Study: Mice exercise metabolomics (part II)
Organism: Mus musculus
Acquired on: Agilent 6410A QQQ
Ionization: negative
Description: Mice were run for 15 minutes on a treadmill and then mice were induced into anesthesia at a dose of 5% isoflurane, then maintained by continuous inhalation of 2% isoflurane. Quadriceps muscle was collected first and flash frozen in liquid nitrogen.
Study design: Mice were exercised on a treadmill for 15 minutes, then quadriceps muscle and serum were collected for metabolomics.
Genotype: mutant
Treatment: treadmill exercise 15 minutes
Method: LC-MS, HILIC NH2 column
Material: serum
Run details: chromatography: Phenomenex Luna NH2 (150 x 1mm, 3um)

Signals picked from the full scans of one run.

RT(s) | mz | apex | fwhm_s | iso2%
187 | 745.503 | 2.4e4 | 10 | -
188 | 721.503 | 1.5e4 | 9 | 14
189 | 719.488 | 5.8e3 | 10 | -
190 | 293.180 | 1.8e4 | 8 | 7
192 | 243.063 | 6.7e3 | 33 | -
193 | 279.039 | 1.8e4 | 29 | 37
193 | 309.174 | 6.4e3 | 8 | -
193 | 353.205 | 4.1e3 | 9 | -
194 | 279.164 | 9.5e3 | 10 | 10
195 | 339.200 | 2.2e4 | 9 | 8
196 | 247.042 | 6.0e3 | 45 | -
199 | 265.148 | 4.1e4 | 9 | -
199 | 569.254 | 4.0e3 | 10 | -
200 | 325.185 | 1.2e5 | 10 | 6
202 | 248.973 | 6.6e3 | 53 | -
203 | 183.012 | 4.2e3 | 15 | -
204 | 215.033 | 6.0e4 | 59 | 34
206 | 311.169 | 1.4e5 | 10 | 7
208 | 239.068 | 5.5e3 | 8 | -
210 | 337.311 | 4.1e3 | 12 | -
211 | 297.154 | 3.9e4 | 11 | 7
212 | 297.153 | 4.1e4 | 8 | 7
214 | 311.294 | 6.1e3 | 9 | -
215 | 499.364 | 6.2e3 | 15 | -
218 | 309.280 | 1.3e4 | 13 | -
219 | 909.552 | 1.5e5 | 18 | -
220 | 911.564 | 8.1e4 | 19 | 18
220 | 331.264 | 1.1e4 | 13 | -
221 | 365.216 | 3.9e3 | 13 | -
222 | 327.234 | 1.8e5 | 13 | -
222 | 329.248 | 5.2e4 | 14 | -
222 | 363.210 | 7.3e3 | 14 | -
224 | 885.552 | 7.0e5 | 19 | 25
225 | 283.265 | 3.0e5 | 14 | 2
225 | 307.265 | 9.2e3 | 14 | -
226 | 907.534 | 6.4e3 | 20 | -
227 | 305.248 | 2.3e4 | 14 | -
228 | 883.534 | 3.7e4 | 16 | -
229 | 303.233 | 1.4e5 | 11 | -
229 | 943.509 | 5.3e3 | 35 | -
229 | 285.102 | 4.0e3 | 107 | -
230 | 881.519 | 1.6e4 | 15 | -
230 | 339.207 | 4.1e3 | 13 | -
230 | 871.535 | 3.8e3 | 15 | -
231 | 281.249 | 4.1e5 | 12 | -
232 | 861.550 | 2.9e4 | 12 | -
232 | 269.249 | 1.4e4 | 13 | -
232 | 89.026 | 5.2e3 | 43 | -
233 | 857.519 | 2.8e4 | 11 | -
233 | 301.218 | 2.3e4 | 12 | -
233 | 859.531 | 1.3e4 | 11 | -
235 | 835.534 | 2.8e4 | 12 | -
235 | 837.548 | 1.5e4 | 12 | 13
236 | 279.234 | 2.1e5 | 14 | -
236 | 833.519 | 1.5e4 | 11 | -
238 | 267.234 | 5.4e3 | 14 | -
238 | 351.221 | 4.6e3 | 14 | -
239 | 255.234 | 6.7e5 | 14 | 2
240 | 277.218 | 1.2e4 | 15 | -
241 | 809.519 | 6.1e3 | 14 | 15
245 | 253.218 | 4.0e4 | 16 | -
246 | 310.127 | 2.1e4 | 23 | -
246 | 368.110 | 4.9e3 | 21 | -
247 | 89.038 | 5.3e3 | 11 | -
248 | 241.218 | 1.4e4 | 17 | -
250 | 367.106 | 3.0e4 | 21 | -
251 | 366.109 | 7.0e3 | 21 | -
253 | 157.037 | 4.3e3 | 34 | -
257 | 895.319 | 5.6e3 | 70 | -
258 | 227.202 | 2.5e4 | 17 | 2
259 | 239.129 | 5.5e3 | 18 | -
263 | 897.317 | 4.6e3 | 71 | -
278 | 112.052 | 6.0e3 | 64 | -
281 | 130.064 | 1.9e5 | 60 | -
282 | 166.038 | 9.4e3 | 61 | -
283 | 299.091 | 5.5e3 | 60 | 12
284 | 88.041 | 1.6e5 | 60 | -
284 | 690.317 | 4.6e3 | 41 | -
285 | 199.171 | 5.2e3 | 26 | -
287 | 131.066 | 1.2e4 | 61 | -
288 | 261.132 | 5.3e3 | 44 | -
289 | 283.114 | 1.6e4 | 61 | -
290 | 89.044 | 6.4e3 | 53 | -
290 | 472.179 | 5.5e3 | 49 | -
300 | 116.072 | 1.3e4 | 42 | -
302 | 291.168 | 7.0e3 | 32 | -
305 | 188.021 | 6.4e3 | 93 | -
307 | 196.075 | 4.3e3 | 40 | -
311 | 293.176 | 1.9e4 | 22 | 4
311 | 179.057 | 8.9e3 | 43 | -
312 | 329.152 | 4.1e3 | 20 | 45
314 | 114.057 | 9.3e3 | 35 | -
318 | 164.072 | 2.8e4 | 28 | -
318 | 203.083 | 1.1e4 | 24 | -
318 | 146.083 | 7.2e3 | 40 | -
324 | 171.140 | 7.2e3 | 27 | -
327 | 292.073 | 5.7e3 | 42 | -
328 | 242.081 | 6.0e3 | 39 | -
330 | 148.045 | 7.1e3 | 35 | -
336 | 379.085 | 9.9e3 | 50 | -
338 | 139.008 | 4.7e3 | 21 | -
342 | 377.086 | 2.6e4 | 50 | -
344 | 1179.737 | 3.8e3 | 56 | -
346 | 378.090 | 4.2e3 | 55 | -
347 | 261.058 | 3.9e3 | 46 | -
350 | 882.528 | 1.2e4 | 19 | 28
351 | 157.124 | 3.5e4 | 24 | -
354 | 880.514 | 1.3e4 | 21 | -
354 | 180.035 | 3.8e3 | 20 | -
355 | 848.545 | 5.9e3 | 20 | -
357 | 135.032 | 1.4e4 | 37 | -
358 | 818.535 | 4.3e3 | 21 | 43
362 | 892.488 | 5.2e3 | 31 | 69
365 | 834.531 | 4.8e5 | 22 | 25
366 | 856.512 | 4.6e3 | 30 | -
367 | 175.044 | 1.4e4 | 240 | -
371 | 283.265 | 3.8e3 | 78 | -
373 | 832.513 | 1.6e4 | 14 | -
374 | 810.529 | 3.6e4 | 14 | -
374 | 820.514 | 6.5e3 | 13 | -
376 | 812.543 | 2.2e4 | 13 | 25
376 | 830.497 | 5.5e3 | 13 | -
380 | 599.320 | 1.9e4 | 14 | 8
381 | 806.498 | 5.7e4 | 13 | 27
381 | 791.518 | 4.2e3 | 10 | -
382 | 790.541 | 1.3e4 | 14 | -
383 | 143.108 | 6.9e3 | 13 | -
385 | 788.544 | 9.1e4 | 14 | -
387 | 786.529 | 4.1e4 | 13 | -
388 | 249.038 | 6.2e3 | 23 | -
389 | 247.042 | 1.5e4 | 21 | -
390 | 619.288 | 1.9e4 | 12 | -
392 | 848.544 | 2.2e4 | 12 | 22
392 | 261.057 | 4.5e3 | 21 | -
394 | 201.114 | 5.7e3 | 11 | -
394 | 171.103 | 4.2e3 | 12 | -
396 | 824.545 | 4.3e3 | 14 | 23
397 | 760.514 | 8.6e3 | 12 | -
399 | 980.016 | 8.1e4 | 246 | -
400 | 805.985 | 1.8e4 | 3 | -
402 | 130.060 | 6.8e3 | 14 | -
404 | 249.045 | 6.7e3 | 5 | -
405 | 248.980 | 6.2e3 | 5 | -
408 | 247.042 | 1.4e4 | 7 | -
408 | 248.975 | 6.0e3 | 22 | -
409 | 955.972 | 2.4e4 | 253 | -
409 | 957.970 | 8.7e3 | 226 | -
409 | 255.234 | 7.2e3 | 186 | -
409 | 249.038 | 6.2e3 | 6 | -
410 | 129.094 | 4.0e3 | 8 | -
411 | 145.089 | 6.1e3 | 8 | -
420 | 61.990 | 4.8e3 | 11 | -
428 | 182.014 | 8.3e4 | 9 | 5
428 | 149.988 | 7.9e3 | 9 | 5
428 | 321.096 | 6.8e3 | 10 | 12
429 | 207.070 | 1.2e4 | 77 | -
434 | 267.075 | 2.5e4 | 38 | -
434 | 173.095 | 4.3e3 | 13 | -
435 | 115.078 | 6.8e3 | 11 | -
436 | 956.975 | 5.2e3 | 227 | -
437 | 303.052 | 4.9e3 | 41 | -
439 | 175.044 | 1.7e4 | 75 | -
441 | 139.986 | 4.0e3 | 17 | -
448 | 278.153 | 5.0e3 | 12 | 40
449 | 242.177 | 4.1e4 | 11 | 2
456 | 180.067 | 3.2e4 | 24 | -
460 | 248.973 | 6.7e3 | 57 | -
460 | 261.058 | 5.0e3 | 50 | -
461 | 247.042 | 1.9e4 | 48 | -
463 | 539.139 | 9.1e3 | 73 | -
463 | 283.265 | 3.8e3 | 89 | -
470 | 181.967 | 4.6e3 | 14 | -
474 | 271.005 | 2.6e4 | 18 | 12
474 | 286.979 | 7.1e3 | 17 | 26
476 | 628.176 | 9.4e3 | 52 | -
476 | 537.007 | 4.8e3 | 18 | 37
477 | 646.048 | 5.1e3 | 19 | -
478 | 521.034 | 1.4e4 | 19 | 21
479 | 771.063 | 9.8e3 | 22 | -
482 | 896.077 | 9.5e3 | 49 | -
482 | 1021.092 | 6.4e3 | 45 | 44
484 | 117.057 | 5.2e3 | 10 | -
495 | 875.097 | 4.7e4 | 29 | -
495 | 1186.630 | 2.0e4 | 24 | -
495 | 79.958 | 1.6e4 | 28 | -
495 | 503.047 | 4.0e3 | 35 | -
495 | 627.065 | 3.9e3 | 35 | -
496 | 499.051 | 2.1e5 | 34 | 20
496 | 749.081 | 1.5e5 | 32 | 31
496 | 1124.623 | 1.4e4 | 25 | 48
496 | 1062.116 | 1.1e4 | 25 | -
497 | 124.008 | 2.6e6 | 29 | 5
497 | 249.023 | 2.3e5 | 32 | 10
497 | 624.066 | 8.4e4 | 34 | 26
497 | 999.110 | 7.5e4 | 28 | 42
497 | 1124.124 | 7.3e4 | 26 | 53
497 | 876.093 | 6.4e4 | 30 | 17
497 | 1061.616 | 1.9e4 | 24 | -
497 | 1189.129 | 7.3e3 | 24 | -
497 | 937.103 | 4.2e3 | 25 | -
